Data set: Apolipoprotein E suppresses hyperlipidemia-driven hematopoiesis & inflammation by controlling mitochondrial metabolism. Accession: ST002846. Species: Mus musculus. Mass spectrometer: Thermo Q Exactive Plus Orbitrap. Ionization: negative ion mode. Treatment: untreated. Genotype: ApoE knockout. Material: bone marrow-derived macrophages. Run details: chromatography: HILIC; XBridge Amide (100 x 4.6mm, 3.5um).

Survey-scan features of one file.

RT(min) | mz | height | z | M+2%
3.77 | 325.1428 | 1.7e5 | - | -
3.77 | 209.0128 | 1.7e5 | - | -
3.77 | 816.5814 | 1.6e5 | - | -
3.77 | 132.9004 | 1.2e5 | - | -
3.77 | 325.1324 | 1.1e5 | - | -
3.77 | 106.0411 | 7.8e4 | - | -
3.79 | 297.2074 | 3.1e5 | - | -
3.79 | 99.0815 | 2.4e5 | - | -
3.79 | 790.5685 | 2.3e5 | - | -
3.79 | 249.0441 | 1.3e5 | - | -
3.79 | 792.5792 | 1.2e5 | - | -
3.79 | 300.1899 | 9.8e4 | - | -
3.79 | 238.9941 | 9.4e4 | - | -
3.82 | 127.0766 | 9.6e5 | - | -
3.82 | 191.1079 | 6.2e5 | - | -
3.82 | 73.0296 | 5.1e5 | - | -
3.82 | 239.1654 | 5.0e5 | - | -
3.82 | 277.0073 | 4.7e5 | - | -
3.82 | 313.2388 | 4.6e5 | - | -
3.82 | 169.1236 | 4.4e5 | - | -
3.82 | 251.1655 | 3.8e5 | - | -
3.82 | 279.0044 | 2.9e5 | - | -
3.82 | 355.1759 | 2.6e5 | - | -
3.82 | 263.1502 | 2.1e5 | - | -
3.82 | 325.2017 | 1.8e5 | - | -
3.82 | 137.0358 | 1.8e5 | - | -
3.82 | 279.1735 | 1.7e5 | - | -
3.82 | 327.1222 | 1.1e5 | - | -
3.85 | 342.1750 | 1.0e6 | 1 | -
3.85 | 267.0907 | 6.8e5 | - | -
3.85 | 449.1513 | 5.5e5 | - | -
3.85 | 226.1450 | 4.5e5 | - | -
3.85 | 230.1187 | 3.5e5 | - | -
3.85 | 249.1170 | 2.9e5 | - | -
3.85 | 259.0825 | 1.3e5 | - | -
3.88 | 351.1852 | 9.5e5 | - | -
3.88 | 234.0810 | 8.3e5 | - | -
3.88 | 175.0977 | 7.8e5 | - | -
3.88 | 174.0232 | 6.5e5 | - | -
3.88 | 156.9965 | 6.5e5 | - | -
3.88 | 199.0614 | 6.4e5 | - | -
3.88 | 391.1980 | 6.3e5 | - | -
3.88 | 193.0177 | 6.1e5 | - | -
3.88 | 301.2023 | 5.8e5 | - | -
3.88 | 207.0703 | 5.5e5 | - | -
3.88 | 285.1709 | 5.4e5 | - | -
3.88 | 235.1013 | 4.9e5 | - | -
3.88 | 337.1693 | 4.5e5 | - | -
3.88 | 449.2401 | 4.0e5 | - | -
3.88 | 315.2543 | 3.7e5 | - | -
3.88 | 129.0195 | 3.6e5 | - | -
3.88 | 258.1428 | 3.6e5 | - | -
3.88 | 333.1924 | 3.3e5 | - | -
3.88 | 301.2385 | 2.9e5 | - | -
3.88 | 101.0608 | 2.5e5 | - | -
3.88 | 293.1163 | 2.4e5 | - | -
3.88 | 293.1396 | 2.3e5 | - | -
3.88 | 233.1032 | 2.1e5 | - | -
3.88 | 250.9822 | 2.1e5 | - | -
3.88 | 267.0547 | 2.0e5 | - | -
3.88 | 237.1499 | 1.7e5 | - | -
3.90 | 203.1291 | 1.0e6 | - | -
3.90 | 241.1084 | 9.9e5 | - | -
3.90 | 269.1759 | 9.8e5 | - | -
3.90 | 259.1188 | 9.8e5 | - | -
3.90 | 275.1501 | 9.7e5 | - | -
3.90 | 273.2072 | 9.5e5 | - | -
3.90 | 289.1659 | 9.3e5 | 1 | -
3.90 | 217.1083 | 9.2e5 | - | -
3.90 | 383.2083 | 9.0e5 | - | -
3.90 | 389.2187 | 8.8e5 | - | -
3.90 | 211.1341 | 8.0e5 | - | -
3.90 | 297.1712 | 7.8e5 | - | -
3.90 | 143.0715 | 7.4e5 | - | -
3.90 | 225.1498 | 7.4e5 | - | -
3.90 | 375.2031 | 7.3e5 | - | -
3.90 | 271.1188 | 7.1e5 | - | -
3.90 | 317.1974 | 7.1e5 | - | -
3.90 | 323.1540 | 7.0e5 | - | -
3.90 | 231.0875 | 7.0e5 | - | -
3.90 | 225.1134 | 6.9e5 | - | -
3.90 | 257.1034 | 6.9e5 | - | -
3.90 | 303.1815 | 6.7e5 | - | -
3.90 | 285.1346 | 6.5e5 | - | -
3.90 | 349.1331 | 6.3e5 | - | -
3.90 | 197.1185 | 6.1e5 | - | -
3.90 | 84.9516 | 5.7e5 | - | -
3.90 | 267.1239 | 5.5e5 | - | -
3.90 | 299.1867 | 5.5e5 | - | -
3.90 | 283.1556 | 5.4e5 | - | -
3.90 | 217.0719 | 5.4e5 | - | -
3.90 | 179.0716 | 5.4e5 | - | -
3.90 | 247.1552 | 5.3e5 | - | -
3.90 | 283.1188 | 5.3e5 | - | -
3.90 | 261.1708 | 5.3e5 | - | -
3.90 | 524.2992 | 5.2e5 | - | -
3.90 | 299.1503 | 5.1e5 | - | -
3.90 | 313.1659 | 5.1e5 | - | -
3.90 | 315.1260 | 5.0e5 | - | -
3.90 | 317.1611 | 5.0e5 | - | -
3.90 | 309.1378 | 4.9e5 | - | -
3.90 | 303.1453 | 4.9e5 | - | -
3.90 | 433.2452 | 4.9e5 | - | -
3.90 | 329.1612 | 4.6e5 | - | -
3.90 | 315.1815 | 4.4e5 | - | -
3.90 | 365.1643 | 4.4e5 | - | -
3.90 | 243.0875 | 4.4e5 | - | -
3.90 | 275.1137 | 4.3e5 | - | -
3.90 | 301.1661 | 4.3e5 | - | -
3.90 | 203.0928 | 4.3e5 | - | -
3.90 | 359.2082 | 4.0e5 | - | -
3.90 | 247.1189 | 3.9e5 | - | -
3.90 | 279.1273 | 3.8e5 | - | -
3.90 | 315.1451 | 3.7e5 | - | -
3.90 | 203.0563 | 3.7e5 | - | -
3.90 | 229.0717 | 3.6e5 | - | -
3.90 | 345.1923 | 3.6e5 | - | -
3.90 | 167.1080 | 3.5e5 | - | -
3.90 | 277.1294 | 3.5e5 | - | -
3.90 | 165.0230 | 3.5e5 | - | -
3.90 | 287.1139 | 3.5e5 | - | -
3.90 | 295.1219 | 3.4e5 | - | -
3.90 | 155.1080 | 3.3e5 | - | -
3.90 | 127.1130 | 3.3e5 | - | -
3.90 | 387.2393 | 3.3e5 | - | -
3.90 | 345.2288 | 3.2e5 | - | -
3.90 | 761.5869 | 3.2e5 | - | -
3.90 | 373.2239 | 3.0e5 | - | -
3.90 | 205.0871 | 3.0e5 | - | -
3.90 | 183.0335 | 3.0e5 | - | -
3.90 | 131.0715 | 3.0e5 | - | -
3.90 | 297.1346 | 2.9e5 | - | -
3.90 | 357.1924 | 2.9e5 | - | -
3.90 | 343.2128 | 2.9e5 | - | -
3.90 | 377.2188 | 2.9e5 | - | -
3.90 | 281.1405 | 2.9e5 | - | -
3.90 | 405.2140 | 2.9e5 | - | -
3.90 | 275.1865 | 2.9e5 | - | -
3.90 | 291.1449 | 2.9e5 | - | -
3.90 | 113.0609 | 2.8e5 | - | -
3.90 | 183.1028 | 2.8e5 | - | -
3.90 | 431.2296 | 2.8e5 | - | -
3.90 | 233.1394 | 2.7e5 | - | -
3.90 | 301.1298 | 2.7e5 | - | -
3.90 | 401.2552 | 2.7e5 | - | -
3.90 | 359.1721 | 2.6e5 | - | -
3.90 | 387.2034 | 2.6e5 | - | -
3.90 | 331.2131 | 2.5e5 | - | -
3.90 | 371.2083 | 2.5e5 | - | -
3.90 | 445.2451 | 2.5e5 | - | -
3.90 | 299.1139 | 2.5e5 | - | -
3.90 | 447.2612 | 2.5e5 | - | -
3.90 | 327.1817 | 2.5e5 | - | -
3.90 | 219.1240 | 2.5e5 | - | -
3.90 | 361.2237 | 2.5e5 | - | -
3.90 | 319.1767 | 2.5e5 | - | -
3.90 | 223.1341 | 2.4e5 | - | -
3.90 | 165.0195 | 2.4e5 | - | -
3.90 | 149.0609 | 2.3e5 | - | -
3.90 | 141.0923 | 2.3e5 | - | -
3.90 | 391.2347 | 2.3e5 | - | -
3.90 | 327.2181 | 2.3e5 | - | -
3.90 | 373.1880 | 2.3e5 | - | -
3.90 | 361.1877 | 2.2e5 | - | -
3.90 | 347.1717 | 2.1e5 | - | -
3.90 | 331.1405 | 2.1e5 | - | -
3.90 | 103.0401 | 2.1e5 | - | -
3.90 | 415.2347 | 2.1e5 | - | -
3.90 | 399.2394 | 2.1e5 | - | -
3.90 | 305.1972 | 1.9e5 | - | -
3.90 | 297.1010 | 1.8e5 | - | -
3.90 | 341.1975 | 1.8e5 | - | -
3.90 | 317.1247 | 1.8e5 | - | -
3.90 | 195.0665 | 1.7e5 | - | -
3.90 | 191.0716 | 1.7e5 | - | -
3.90 | 223.1118 | 1.6e5 | - | -
3.90 | 417.2138 | 1.6e5 | - | -
3.90 | 219.0876 | 1.6e5 | - | -
3.90 | 127.0402 | 1.5e5 | - | -
3.90 | 219.1030 | 1.5e5 | - | -
3.90 | 403.1985 | 1.4e5 | - | -
3.90 | 181.1236 | 1.4e5 | - | -
3.90 | 139.0766 | 1.4e5 | - | -
3.90 | 117.0558 | 1.3e5 | - | -
3.93 | 343.0895 | 9.2e5 | - | -
3.93 | 126.9360 | 7.2e5 | - | -
3.93 | 197.0821 | 6.9e5 | - | -
3.93 | 155.0352 | 5.9e5 | - | -
3.93 | 128.9332 | 5.2e5 | - | -
3.93 | 200.0931 | 4.3e5 | - | -
3.93 | 171.0666 | 3.7e5 | - | -
3.93 | 345.0866 | 3.4e5 | - | -
3.93 | 187.0614 | 3.1e5 | - | -
3.93 | 161.0821 | 3.0e5 | - | -
3.93 | 305.1164 | 2.8e5 | - | -
3.93 | 173.0458 | 2.8e5 | - | -
3.93 | 153.0923 | 2.0e5 | - | -
3.93 | 343.1406 | 1.9e5 | - | -
3.93 | 185.0458 | 1.9e5 | - | -
3.93 | 393.2138 | 1.5e5 | - | -
